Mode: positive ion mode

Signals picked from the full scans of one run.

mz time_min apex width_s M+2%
514.526 16.60 3.4e1 9 -
617.452 16.60 3.2e1 3 -
393.306 16.60 2.8e1 4 -
355.282 16.60 2.7e1 4 -
624.199 16.60 2.0e1 8 -
362.924 16.61 5.4e1 6 -
704.703 16.61 5.1e1 6 -
716.687 16.61 4.1e1 17 -
698.652 16.61 4.1e1 10 -
701.668 16.61 3.6e1 13 -
103.954 16.61 3.3e1 5 -
490.431 16.61 2.4e1 6 -
502.438 16.61 2.1e1 3 -
229.144 16.61 1.4e1 4 -
546.499 16.62 6.2e1 10 -
601.542 16.62 4.7e1 13 -
693.691 16.62 3.2e1 6 -
602.560 16.63 8.0e1 20 -
577.534 16.63 5.9e1 5 -
529.414 16.63 5.1e1 4 -
537.518 16.63 4.9e1 14 -
712.661 16.63 3.7e1 5 -
756.727 16.63 2.2e1 7 -
547.500 16.63 4.8e1 8 -
541.559 16.63 2.9e1 4 -
741.875 16.63 1.3e1 5 -
548.514 16.64 7.5e1 8 -
605.569 16.64 6.1e1 5 -
665.667 16.64 5.1e1 17 -
615.563 16.64 4.7e1 4 -
685.641 16.64 3.6e1 5 -
687.641 16.64 2.8e1 3 -
530.845 16.64 2.6e1 9 -
357.265 16.64 2.1e1 6 -
567.566 16.65 6.4e1 13 -
637.636 16.65 6.1e1 19 -
441.352 16.65 4.7e1 4 -
714.674 16.65 4.0e1 8 -
702.874 16.65 3.9e1 9 -
504.447 16.65 3.1e1 6 -
673.640 16.66 4.8e1 4 -
651.652 16.66 4.7e1 4 -
469.922 16.66 3.6e1 6 -
480.443 16.66 3.2e1 7 -
557.477 16.66 2.8e1 7 -
628.567 16.67 5.0e1 4 -
675.647 16.67 4.6e1 6 -
556.574 16.67 4.5e1 9 -
625.637 16.67 4.5e1 6 -
684.639 16.67 4.2e1 8 -
506.469 16.67 3.7e1 10 -
654.690 16.67 2.4e1 5 -
607.591 16.68 8.1e1 16 -
662.658 16.68 7.6e1 5 -
647.621 16.68 6.9e1 7 -
436.350 16.68 6.0e1 4 -
649.638 16.68 6.0e1 3 -
279.160 16.68 5.2e1 3 -
537.508 16.68 5.1e1 4 -
157.088 16.68 4.4e1 3 -
167.032 16.68 3.4e1 3 -
542.567 16.68 3.3e1 3 -
401.938 16.68 2.5e1 6 -
472.490 16.68 1.6e1 5 -
416.288 16.68 1.5e1 2 -
630.589 16.68 7.8e1 8 -
510.505 16.68 5.9e1 6 -
570.582 16.68 4.9e1 6 -
422.335 16.68 3.8e1 5 -
519.465 16.68 2.6e1 6 -
507.472 16.68 2.5e1 4 -
652.560 16.68 2.5e1 5 -
575.401 16.68 2.4e1 4 -
619.436 16.68 1.7e1 5 -
265.965 16.69 7.3e1 15 -
600.556 16.69 4.8e1 5 -
443.329 16.69 3.9e1 5 -
103.959 16.69 2.7e1 10 -
537.908 16.69 2.2e1 6 -
517.444 16.69 1.9e1 5 -
645.607 16.70 6.2e1 4 -
617.570 16.70 5.4e1 4 -
575.516 16.70 4.5e1 4 -
526.522 16.71 5.8e1 3 -
645.598 16.71 5.0e1 4 -
689.675 16.71 3.8e1 6 -
526.533 16.72 6.4e1 4 -
672.631 16.72 6.2e1 9 -
577.544 16.72 6.2e1 5 -
586.535 16.72 5.2e1 7 -
338.339 16.72 3.2e1 5 -
466.421 16.72 2.4e1 4 -
355.292 16.72 2.2e1 4 -
666.681 16.73 7.0e1 4 -
643.585 16.73 5.4e1 7 -
661.630 16.73 5.3e1 10 -
514.542 16.73 2.8e1 9 -
102.087 16.73 2.5e1 5 -
143.070 16.73 1.6e1 8 -
595.594 16.74 7.4e1 16 -
574.530 16.74 7.0e1 11 -
631.586 16.74 5.8e1 7 -
520.486 16.74 5.7e1 11 -
642.595 16.74 5.1e1 5 -
599.522 16.74 4.1e1 8 -
569.583 16.74 4.0e1 4 -
760.732 16.74 3.3e1 9 -
717.691 16.74 2.2e1 4 -
401.289 16.74 1.8e1 5 -
558.489 16.74 3.4e1 3 -
605.577 16.75 7.9e1 10 -
540.541 16.75 7.7e1 10 -
548.520 16.75 7.4e1 5 -
638.650 16.75 7.2e1 4 -
637.639 16.75 6.7e1 8 -
565.552 16.75 5.8e1 12 -
394.306 16.75 4.8e1 4 -
583.601 16.75 4.7e1 5 -
129.991 16.75 3.4e1 4 -
486.497 16.75 2.5e1 5 -
732.747 16.75 2.5e1 4 -
870.763 16.75 1.8e1 10 -
438.397 16.75 1.5e1 5 -
649.648 16.76 6.2e1 5 -
673.628 16.76 4.6e1 9 -
146.983 16.76 4.2e1 25 -
498.905 16.76 4.1e1 8 -
584.504 16.76 3.8e1 8 -
714.671 16.76 3.6e1 4 -
768.733 16.76 2.5e1 6 -
327.252 16.76 2.2e1 6 -
711.660 16.76 2.2e1 3 -
664.660 16.77 7.5e1 15 -
586.521 16.77 5.2e1 4 -
589.548 16.77 5.2e1 8 -
575.527 16.77 5.1e1 6 -
587.526 16.77 4.0e1 10 -
698.660 16.77 3.3e1 4 -
501.405 16.77 2.1e1 4 -
147.931 16.77 1.6e1 7 -
549.510 16.78 5.8e1 9 -
553.549 16.78 5.7e1 19 -
699.634 16.78 3.8e1 8 -
103.956 16.78 2.5e1 7 -
513.527 16.78 2.5e1 3 -
694.594 16.78 2.2e1 4 -
757.717 16.78 1.6e1 4 -
663.655 16.79 6.2e1 6 -
690.686 16.79 6.0e1 16 -
645.605 16.79 5.6e1 3 -
537.505 16.79 4.2e1 3 -
543.454 16.79 2.5e1 5 -
170.097 16.79 1.8e1 16 -
667.703 16.79 1.8e1 6 -
429.244 16.79 1.8e1 4 -
406.327 16.79 6.7e1 5 -
614.557 16.79 6.3e1 7 -
522.502 16.79 6.0e1 9 -
718.725 16.79 4.6e1 5 -
671.622 16.79 4.5e1 15 -
521.485 16.79 3.6e1 4 -
584.615 16.79 3.2e1 4 -
469.936 16.79 2.6e1 7 -
597.514 16.79 2.5e1 4 -
149.934 16.79 1.5e1 5 -
659.613 16.80 5.5e1 10 -
589.534 16.80 5.0e1 5 -
716.692 16.80 4.5e1 9 -
129.988 16.80 4.2e1 13 -
587.513 16.80 3.8e1 5 -
634.872 16.80 3.6e1 5 -
482.459 16.80 3.4e1 4 -
712.670 16.80 3.0e1 3 -
702.870 16.80 2.9e1 5 -
492.463 16.80 2.8e1 2 -
605.900 16.80 2.1e1 4 -
838.812 16.80 2.1e1 5 -
534.501 16.81 7.1e1 24 -
649.622 16.81 6.3e1 4 -
603.556 16.81 5.6e1 12 -
611.621 16.81 4.3e1 3 -
102.094 16.81 2.1e1 6 -
491.415 16.81 1.9e1 8 -
645.604 16.82 7.2e1 12 -
680.694 16.82 5.8e1 7 -
673.637 16.82 5.6e1 4 -
656.608 16.82 5.6e1 9 -
575.521 16.82 5.4e1 4 -
700.656 16.82 5.2e1 11 -
670.618 16.82 5.0e1 15 -
547.493 16.82 4.8e1 17 -
443.333 16.82 4.8e1 6 -
518.467 16.82 3.8e1 3 -
683.621 16.82 3.6e1 7 -
147.935 16.82 2.1e1 5 -
527.418 16.82 1.6e1 7 -
672.633 16.83 7.4e1 5 -
605.569 16.83 6.6e1 8 -
566.890 16.83 4.5e1 14 -
685.643 16.83 3.9e1 4 -
706.731 16.83 3.4e1 6 -
575.406 16.83 2.4e1 4 -
556.461 16.83 2.2e1 5 -
554.557 16.84 7.9e1 7 -
588.538 16.84 7.9e1 6 -
623.620 16.84 7.0e1 11 -
522.493 16.84 6.8e1 8 -
617.571 16.84 5.8e1 4 -
572.512 16.84 5.1e1 12 -
702.679 16.84 4.4e1 6 -
533.473 16.84 3.5e1 8 -
685.454 16.84 3.3e1 5 -
186.150 16.84 1.8e1 4 -
579.565 16.85 7.4e1 15 -
526.531 16.85 7.0e1 5 -
609.619 16.85 6.4e1 5 -
651.664 16.85 4.9e1 7 -
601.542 16.85 4.9e1 5 -
561.509 16.85 4.3e1 5 -
525.513 16.85 4.3e1 10 -
498.895 16.85 3.6e1 4 -
518.474 16.85 3.2e1 3 -
536.169 16.86 7.8e1 5 -
652.661 16.86 6.8e1 12 -
656.601 16.86 5.3e1 4 -
677.666 16.86 5.1e1 8 -
559.498 16.86 3.6e1 7 -
533.486 16.86 3.4e1 5 -
538.175 16.86 3.3e1 4 -
702.859 16.86 3.0e1 4 -
713.678 16.86 2.4e1 3 -
454.442 16.86 1.5e1 3 -
686.658 16.87 5.9e1 12 -
512.510 16.87 5.6e1 4 -
687.649 16.87 4.6e1 10 -
527.550 16.87 3.2e1 5 -
149.934 16.87 2.4e1 5 -
754.714 16.87 2.3e1 6 -
588.549 16.88 7.5e1 3 -
619.593 16.88 7.5e1 7 -
677.651 16.88 6.0e1 7 -
706.710 16.88 4.9e1 13 -
537.521 16.88 4.5e1 4 -
401.935 16.88 3.1e1 5 -
111.019 16.88 1.2e1 6 -
658.625 16.89 7.3e1 22 -
701.644 16.89 4.9e1 3 -
494.466 16.89 4.1e1 22 -
503.434 16.89 1.8e1 6 -
809.869 16.89 1.8e1 4 -
768.730 16.89 1.5e1 4 -
462.850 16.89 1.3e1 3 -
609.608 16.90 7.8e1 21 -
265.964 16.90 7.6e1 13 -
567.563 16.90 6.7e1 9 -
629.574 16.90 5.6e1 6 -
661.643 16.90 5.2e1 8 -
443.338 16.90 4.4e1 15 -
679.683 16.90 4.3e1 3 -
521.478 16.90 3.4e1 7 -
438.400 16.90 1.7e1 4 -
635.617 16.90 7.5e1 8 -
579.554 16.90 7.1e1 5 -
672.643 16.90 5.6e1 4 -
391.284 16.90 5.3e1 9 -
555.567 16.90 4.2e1 5 -
530.838 16.90 2.2e1 8 -
537.912 16.90 2.0e1 7 -
688.662 16.91 7.0e1 25 -
593.570 16.91 6.9e1 6 -
591.560 16.91 6.7e1 23 -
665.669 16.91 5.7e1 9 -
673.630 16.91 4.8e1 5 -
712.672 16.91 3.2e1 9 -
571.614 16.91 2.3e1 4 -
147.934 16.91 2.1e1 7 -
136.020 16.91 1.9e1 8 -
794.745 16.91 1.3e1 3 -
595.590 16.92 7.0e1 10 -
666.676 16.92 6.1e1 7 -
563.539 16.92 5.3e1 7 -
498.501 16.92 3.7e1 6 -
507.465 16.92 3.4e1 5 -
712.659 16.92 3.2e1 4 -
623.621 16.93 6.6e1 6 -
615.553 16.93 5.7e1 10 -
680.680 16.93 5.7e1 5 -
585.513 16.93 3.6e1 9 -
129.987 16.93 3.4e1 9 -
341.268 16.93 2.7e1 5 -
490.444 16.93 2.6e1 6 -
107.966 16.93 1.2e1 4 -
686.646 16.94 6.1e1 4 -
617.576 16.94 5.9e1 4 -
561.516 16.94 5.3e1 4 -
496.490 16.94 4.8e1 11 -
569.577 16.94 4.6e1 8 -
492.451 16.94 2.9e1 4 -
217.098 16.94 1.6e1 4 -
283.224 16.94 1.4e1 8 -
362.930 16.95 6.4e1 5 -
157.086 16.95 5.1e1 14 -
641.577 16.95 3.8e1 6 -
697.630 16.95 2.3e1 6 -
690.684 16.95 6.2e1 5 -
520.481 16.95 5.7e1 6 -
657.603 16.95 5.6e1 4 -
728.721 16.95 3.4e1 7 -
727.670 16.95 2.8e1 6 -
493.446 16.95 2.2e1 4 -
476.413 16.95 1.3e1 5 -
526.526 16.96 6.9e1 8 -
635.632 16.96 6.2e1 5 -
704.687 16.96 5.2e1 6 -
537.522 16.96 4.7e1 6 -
523.507 16.96 4.4e1 7 -
838.841 16.96 2.9e1 7 -
584.501 16.96 2.6e1 3 -
143.069 16.96 2.0e1 3 -
763.536 16.96 1.8e1 3 -
467.433 16.96 1.6e1 3 -
510.502 16.97 6.2e1 5 -
157.084 16.97 4.8e1 19 -
654.590 16.97 3.7e1 6 -
717.693 16.97 2.8e1 4 -
593.581 16.98 7.1e1 4 -
583.596 16.98 5.6e1 4 -
704.705 16.98 5.1e1 9 -
732.708 16.98 3.9e1 3 -
545.478 16.98 3.2e1 4 -
619.439 16.98 2.7e1 5 -
567.555 16.99 5.0e1 3 -
542.557 16.99 3.0e1 4 -
639.546 16.99 2.8e1 3 -
571.602 16.99 2.3e1 5 -
698.657 17.01 6.7e1 9 -
226.188 17.01 6.7e1 3 -
659.614 17.01 4.4e1 4 -
702.876 17.01 3.4e1 4 -
175.146 17.01 3.1e1 4 -
686.432 17.01 2.5e1 5 -
303.307 17.01 6.9e1 3 -
284.186 17.01 6.8e1 4 -
193.158 17.01 4.7e1 3 -
599.539 17.01 4.6e1 4 -
211.167 17.01 3.5e1 3 -
146.980 17.01 3.1e1 4 -
802.775 17.01 2.7e1 5 -
339.884 17.02 4.4e1 3 -
701.672 17.03 3.8e1 7 -
625.644 17.03 3.0e1 4 -
487.357 17.04 5.0e1 4 -
657.604 17.04 5.0e1 3 -
655.587 17.04 3.8e1 5 -
136.023 17.04 2.4e1 7 -
457.348 17.04 2.1e1 5 -
960.577 17.04 2.0e1 5 -
444.341 17.04 1.1e1 3 -
553.545 17.05 7.6e1 4 -
393.304 17.05 5.9e1 4 -
670.631 17.05 5.5e1 6 -
570.585 17.05 5.2e1 5 -
558.506 17.05 5.2e1 9 -
527.538 17.05 3.9e1 4 -
729.688 17.05 3.0e1 3 -
743.709 17.05 2.6e1 5 -
102.090 17.05 2.1e1 11 -
753.684 17.05 1.6e1 4 -
537.513 17.06 6.2e1 8 -
535.486 17.06 4.8e1 6 -
455.346 17.06 1.7e1 5 -
651.655 17.06 6.6e1 13 -
569.578 17.06 5.9e1 5 -
626.553 17.06 4.8e1 4 -
471.329 17.06 2.8e1 4 -
472.491 17.06 1.8e1 4 -
603.553 17.07 6.3e1 5 -
572.509 17.07 6.3e1 6 -
523.506 17.07 5.0e1 9 -
542.568 17.07 4.0e1 6 -
341.274 17.07 2.9e1 13 -
760.753 17.07 2.4e1 7 -
974.807 17.07 1.6e1 3 -
798.780 17.07 1.6e1 6 -
565.550 17.08 7.6e1 16 -
628.576 17.08 6.5e1 4 -
639.644 17.08 6.1e1 10 -
520.489 17.08 6.0e1 8 -
625.642 17.08 5.6e1 7 -
714.684 17.08 5.6e1 13 -
627.561 17.08 5.1e1 13 -
671.611 17.08 5.1e1 14 -
498.499 17.08 5.0e1 3 -
559.492 17.08 5.0e1 15 -
411.347 17.08 4.9e1 5 -
484.485 17.08 4.4e1 10 -
699.654 17.08 4.0e1 8 -
492.446 17.08 3.8e1 7 -
495.462 17.08 2.4e1 6 -
673.893 17.08 2.1e1 6 -
